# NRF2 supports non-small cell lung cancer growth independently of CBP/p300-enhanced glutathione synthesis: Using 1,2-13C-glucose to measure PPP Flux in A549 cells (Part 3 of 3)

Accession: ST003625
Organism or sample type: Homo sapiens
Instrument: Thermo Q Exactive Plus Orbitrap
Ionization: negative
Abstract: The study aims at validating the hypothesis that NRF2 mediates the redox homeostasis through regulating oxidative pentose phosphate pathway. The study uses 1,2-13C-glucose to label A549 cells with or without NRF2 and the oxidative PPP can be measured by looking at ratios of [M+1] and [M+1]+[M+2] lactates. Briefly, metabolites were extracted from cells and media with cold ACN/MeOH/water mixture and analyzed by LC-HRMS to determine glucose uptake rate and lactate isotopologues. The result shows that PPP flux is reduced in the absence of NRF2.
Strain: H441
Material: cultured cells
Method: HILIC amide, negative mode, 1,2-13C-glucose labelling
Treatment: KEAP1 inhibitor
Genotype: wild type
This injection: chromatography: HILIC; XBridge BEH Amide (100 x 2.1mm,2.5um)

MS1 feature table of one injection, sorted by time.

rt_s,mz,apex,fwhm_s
201,197.066,2.9e5,7
201,244.103,2.0e6,3
201,243.099,1.1e6,3
201,174.001,2.1e6,9
201,337.906,9.3e5,19
201,155.074,3.3e5,3
201,114.935,4.5e6,3
201,89.050,2.4e6,1
201,176.008,1.3e6,10
201,146.907,4.0e5,4
202,89.015,6.0e5,5
202,146.081,4.0e5,2
202,330.117,2.7e6,3
202,332.124,1.9e6,3
202,88.039,5.4e5,2
202,286.091,4.5e5,3
202,276.062,3.0e5,2
202,357.068,2.8e5,9
202,254.080,9.0e5,2
203,125.899,1.8e6,3
203,256.077,3.0e5,3
203,95.980,2.8e5,5
204,134.046,4.3e6,7
204,243.062,4.0e5,4
204,168.989,3.9e6,12
204,151.060,1.4e6,6
204,232.059,1.1e6,4
204,241.093,7.9e5,7
204,339.904,5.0e5,19
204,276.085,1.6e6,3
204,147.044,4.9e5,4
204,425.160,2.9e5,5
205,278.092,9.9e5,4
205,111.019,6.9e5,1
205,271.070,4.2e5,3
205,125.899,1.8e6,2
205,431.085,3.3e5,7
206,89.050,3.1e6,2
206,206.054,9.3e5,13
206,144.066,7.7e5,3
206,212.090,3.2e5,3
207,198.074,2.0e6,4
207,244.108,8.5e5,3
207,324.993,6.3e5,14
207,460.278,3.5e5,2
207,314.128,1.6e6,6
207,242.101,1.2e6,4
207,317.065,1.0e6,8
207,146.907,4.2e5,8
207,316.062,3.1e5,6
207,125.899,1.2e6,2
207,137.035,4.0e5,1
208,310.115,4.7e6,6
208,256.059,8.4e5,4
208,327.000,5.0e5,4
208,202.952,3.0e5,5
208,312.121,4.1e6,7
208,315.059,1.6e6,9
208,427.072,7.7e5,7
208,87.019,6.9e5,3
208,429.079,6.6e5,8
208,220.082,3.6e5,5
208,160.021,3.6e5,4
208,173.081,3.8e5,3
208,337.013,4.7e5,7
208,95.980,3.5e5,7
209,312.130,2.6e6,6
209,87.008,1.3e6,21
209,313.052,9.3e5,9
209,269.026,6.9e5,8
209,385.053,6.3e5,6
209,381.039,5.8e5,5
209,202.041,4.2e6,13
209,204.048,3.9e6,13
209,314.137,2.3e6,5
209,93.034,1.7e6,7
209,383.046,1.1e6,5
209,177.956,6.1e5,11
209,222.098,1.6e6,6
209,271.032,8.4e5,7
209,316.143,5.9e5,4
209,273.039,3.4e5,4
209,227.006,3.3e5,5
209,495.060,3.2e5,4
209,497.066,3.0e5,3
210,348.870,5.0e5,8
210,125.899,1.3e6,3
210,217.039,1.1e6,9
210,215.032,1.0e6,7
210,134.864,5.7e5,5
210,313.134,5.2e5,5
210,258.075,4.7e5,5
210,162.838,3.9e5,3
210,160.841,3.6e5,2
210,224.105,3.4e5,6
210,315.140,3.3e5,6
210,217.029,3.2e5,6
210,102.956,7.8e5,9
210,339.020,4.9e5,7
210,451.034,3.1e5,6
